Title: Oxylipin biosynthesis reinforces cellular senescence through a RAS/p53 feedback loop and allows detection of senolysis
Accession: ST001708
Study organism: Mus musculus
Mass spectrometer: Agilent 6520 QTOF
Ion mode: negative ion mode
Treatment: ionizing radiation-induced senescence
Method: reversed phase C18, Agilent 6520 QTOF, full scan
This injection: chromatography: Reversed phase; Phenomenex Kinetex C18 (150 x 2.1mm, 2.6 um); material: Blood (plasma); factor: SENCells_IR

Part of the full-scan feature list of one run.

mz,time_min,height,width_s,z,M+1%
864.562,16.87,7.7e2,9,1,71
845.429,16.87,7.6e2,9,-,-
221.156,16.88,1.6e3,13,-,-
740.521,16.90,1.0e3,9,-,-
321.200,16.92,1.9e3,7,-,-
713.357,16.92,1.1e3,10,-,-
339.241,16.92,1.1e3,8,-,-
814.557,16.92,9.9e2,42,-,-
293.184,16.92,9.1e2,11,-,-
357.213,16.92,8.7e2,8,-,-
723.509,16.94,8.3e2,35,-,-
169.086,16.95,1.1e3,29,-,-
125.060,16.95,1.1e3,17,-,-
319.224,16.97,1.9e3,9,-,-
185.184,16.97,1.9e3,6,-,-
257.173,16.97,1.2e3,15,-,-
715.358,16.97,1.2e3,18,-,-
717.350,16.97,1.0e3,20,-,-
705.361,16.97,9.5e2,20,-,-
506.287,16.99,1.2e3,6,-,-
367.236,16.99,7.8e2,9,-,-
153.091,17.00,1.1e3,8,-,-
763.595,17.02,1.7e3,62,-,-
685.347,17.02,1.0e3,15,-,-
704.402,17.02,9.3e2,10,-,-
507.296,17.02,7.8e2,11,-,-
101.004,17.04,1.6e3,32,-,-
141.090,17.04,1.2e3,40,-,-
284.930,17.04,8.6e2,15,-,-
127.072,17.05,1.4e3,27,-,-
271.172,17.05,1.3e3,8,-,-
703.406,17.07,2.0e3,16,-,-
789.544,17.07,8.5e2,32,-,-
218.934,17.07,8.4e2,15,-,-
589.283,17.07,7.8e2,18,-,-
653.306,17.09,1.2e3,16,-,-
155.071,17.10,1.3e3,47,-,-
215.134,17.12,7.9e2,14,-,-
167.107,17.14,1.8e3,22,-,-
270.215,17.14,1.1e3,24,-,-
